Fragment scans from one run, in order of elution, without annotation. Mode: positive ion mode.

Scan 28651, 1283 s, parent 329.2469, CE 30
61.9075;18
86.9870;16
88.1119;53
102.1274;100

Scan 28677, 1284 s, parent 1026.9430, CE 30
117.7305;65
282.5682;68
299.4333;68
305.1960;70
314.3054;100
356.2569;61

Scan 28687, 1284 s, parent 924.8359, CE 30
207.9548;22
442.0587;21
639.5367;100

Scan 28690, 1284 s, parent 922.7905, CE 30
109.1016;25
203.9542;20
606.5493;21
621.5735;50
622.5751;44
922.7910;100

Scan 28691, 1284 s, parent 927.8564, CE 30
109.1017;100
121.1012;65
157.1700;61
242.8737;63
645.5759;94

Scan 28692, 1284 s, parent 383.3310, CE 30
60.4597;16
87.5355;16
174.6626;18
223.3436;16
240.0981;16
241.6088;18
383.3289;100

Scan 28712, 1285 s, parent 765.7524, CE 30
92.6223;5
102.1276;100
103.1312;17
162.3495;5
189.4419;5
289.0470;5

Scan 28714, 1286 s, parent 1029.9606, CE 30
232.4184;87
519.1461;99
899.4716;100

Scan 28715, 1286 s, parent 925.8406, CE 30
125.1988;95
131.3625;95
234.1041;87
247.1162;100

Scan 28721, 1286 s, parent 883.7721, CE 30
97.1009;100
109.1015;85
235.7892;51
262.7173;49
558.3998;64

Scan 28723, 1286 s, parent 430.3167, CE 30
88.1123;94
102.1275;100
139.0482;77
149.9888;82
194.8284;62
245.1552;77
317.0014;71

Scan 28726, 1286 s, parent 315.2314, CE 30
56.4986;23
66.3973;22
88.1121;100
110.3029;18
124.7924;17
170.5489;17

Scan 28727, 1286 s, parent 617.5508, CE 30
81.0701;44
83.0856;52
95.0855;65
107.0856;33
109.1014;31
121.1013;34
127.0159;27
453.1655;32
617.5544;100

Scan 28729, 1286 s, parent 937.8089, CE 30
102.1279;69
189.1083;50
194.1783;49
360.3361;46
668.1667;55
937.8132;100

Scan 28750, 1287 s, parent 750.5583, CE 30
88.1119;100
358.0912;4
432.5195;4
630.1033;4

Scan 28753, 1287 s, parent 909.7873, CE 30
95.0858;32
97.1010;26
109.1009;35
565.5045;22
592.5349;32
593.5488;36
609.5682;28
620.5710;53
621.5743;60
909.7824;100

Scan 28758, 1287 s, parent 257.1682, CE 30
72.9484;9
76.8830;11
144.8864;10
257.1673;100

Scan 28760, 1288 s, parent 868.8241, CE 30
91.5781;100
414.5868;92

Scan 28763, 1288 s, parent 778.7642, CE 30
116.1433;100
248.6017;25
283.2650;26
778.7573;43

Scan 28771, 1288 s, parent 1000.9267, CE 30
136.8363;90
138.8643;94
141.1144;100
199.2484;97
306.3688;94
310.2567;91
341.0132;90
439.3347;91
537.0770;99
976.1705;96

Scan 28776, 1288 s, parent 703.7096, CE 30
89.0598;100
127.1433;40
133.0857;86
432.6616;52
475.2305;43

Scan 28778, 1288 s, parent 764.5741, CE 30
97.6562;2
102.1275;100
265.6102;2
389.5564;2

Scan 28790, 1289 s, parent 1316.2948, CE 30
190.7732;41
251.0202;41
369.3526;100
370.3575;85

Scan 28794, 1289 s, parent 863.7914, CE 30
95.0854;42
109.1015;36
149.1329;20
563.5319;41
564.5370;94
566.5606;24
576.5099;53
577.5364;79
578.5374;100
590.5338;52

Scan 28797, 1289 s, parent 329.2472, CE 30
87.4367;13
88.1121;36
102.1275;100

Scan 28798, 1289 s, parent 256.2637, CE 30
66.0911;6
112.2671;6
172.2932;7
256.2632;100

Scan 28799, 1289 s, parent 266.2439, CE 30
102.1275;100
262.8988;4

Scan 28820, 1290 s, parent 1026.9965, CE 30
135.1151;87
417.3708;78
687.2941;94
804.1919;100

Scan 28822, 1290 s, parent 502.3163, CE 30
88.1119;100
102.1273;14
197.0658;9
258.0818;11

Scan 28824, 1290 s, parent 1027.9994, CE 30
135.1109;94
216.8457;86
219.9732;82
321.2578;94
815.4982;100

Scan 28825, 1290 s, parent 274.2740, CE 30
97.9806;12
123.9022;12
127.8676;13
214.9608;13
274.2747;100

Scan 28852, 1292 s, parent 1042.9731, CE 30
119.3902;100
173.8626;99

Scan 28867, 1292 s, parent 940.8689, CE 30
120.2995;76
204.7794;62
732.3589;100
765.0642;76

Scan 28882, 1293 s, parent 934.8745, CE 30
591.5253;86
621.5648;100
634.5938;68
635.5922;65
636.5904;80
637.5892;64
649.6017;90
650.6132;63
651.6125;76
761.1834;58

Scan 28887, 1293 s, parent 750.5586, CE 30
88.1119;100
131.8291;2
209.4575;3
460.2116;3

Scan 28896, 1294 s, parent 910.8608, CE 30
95.0851;100
123.1162;69
244.9116;71
245.7663;72
713.4274;71

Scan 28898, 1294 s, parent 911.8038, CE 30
212.5345;7
911.8021;100

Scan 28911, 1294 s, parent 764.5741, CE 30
102.1275;100
400.1001;2

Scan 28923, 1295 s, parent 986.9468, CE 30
109.1011;73
174.8301;35
180.1965;33
268.1761;42
659.6046;73
687.6275;100

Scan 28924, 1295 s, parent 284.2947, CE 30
55.4386;7
60.2510;9
119.8476;8
169.2697;8
284.2950;100

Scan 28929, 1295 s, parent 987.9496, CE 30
129.3680;78
421.4041;83
421.4834;69
688.6289;100

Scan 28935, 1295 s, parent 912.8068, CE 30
121.1014;23
125.1498;23
184.9216;25
225.2230;20
912.8018;100

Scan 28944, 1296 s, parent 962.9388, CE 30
102.1273;100
139.0261;21
384.7277;21
604.5408;33
647.5794;26
661.6057;28
662.6182;57
663.6227;46

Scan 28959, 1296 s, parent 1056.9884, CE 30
170.6397;83
208.3112;100
248.1884;91

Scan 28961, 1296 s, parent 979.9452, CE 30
102.1276;100
132.9928;40
825.4847;43

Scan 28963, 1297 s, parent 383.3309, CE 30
88.1113;15
247.2418;21
330.1917;15
383.3304;100

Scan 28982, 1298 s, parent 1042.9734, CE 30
126.6988;96
386.3197;94
433.1902;100
1033.4094;94

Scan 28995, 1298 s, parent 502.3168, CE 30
88.1119;100
102.1275;19
275.6924;13
493.3842;13

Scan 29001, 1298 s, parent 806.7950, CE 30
172.1831;20
283.2625;31
311.2970;53
325.8801;23
326.2458;20
479.8318;21
522.5244;37
531.3758;20
663.8535;21
806.7922;100

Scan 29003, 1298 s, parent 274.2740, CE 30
56.9007;13
67.9356;14
129.9846;12
162.1977;12
171.1670;15
274.2739;100

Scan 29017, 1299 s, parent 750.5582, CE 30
88.1120;100
225.9998;2
287.2610;2
359.4360;2
671.3408;3

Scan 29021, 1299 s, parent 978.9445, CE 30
152.5079;100

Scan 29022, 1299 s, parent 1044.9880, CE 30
110.9110;100
152.9296;86
190.8739;90
296.3275;92

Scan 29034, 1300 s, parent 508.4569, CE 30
56.9256;24
71.0190;22
88.1120;100
259.0344;24
447.4914;26

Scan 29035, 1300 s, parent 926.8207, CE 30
98.9108;16
105.2714;14
111.8213;13
126.6250;16
126.6608;14
521.4240;16
926.8215;100

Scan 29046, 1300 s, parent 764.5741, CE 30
80.8129;2
97.0210;2
102.1275;100
148.2421;2
151.5899;2
231.6800;2

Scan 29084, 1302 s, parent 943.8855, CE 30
120.0222;85
182.0231;85
487.3083;83
631.5761;93
887.1090;100

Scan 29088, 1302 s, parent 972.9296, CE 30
109.1015;20
121.1014;9
603.5490;10
615.5344;27
631.5672;43
659.5989;100
660.6033;15
675.6334;21
687.6307;12
845.2332;9

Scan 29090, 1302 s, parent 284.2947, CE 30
53.3439;10
61.8470;10
79.4892;11
177.6268;11
284.2955;100

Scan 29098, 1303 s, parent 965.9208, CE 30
186.1067;81
187.1047;85
486.3784;76
639.5226;99
669.5762;100

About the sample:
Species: Caenorhabditis elegans
Acquired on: Thermo Orbitrap ID-X Tribrid
Sample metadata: medium: NGM plates with OP50, 51 mM NaCl; material: whole worms (day 1 adults); method: positive mode lipidomics, C18; time: day 1 adult; genotype: osm-8(dr170) ptr-23(dr180) double mutant; sample source: C.Elegans tissue
Dataset: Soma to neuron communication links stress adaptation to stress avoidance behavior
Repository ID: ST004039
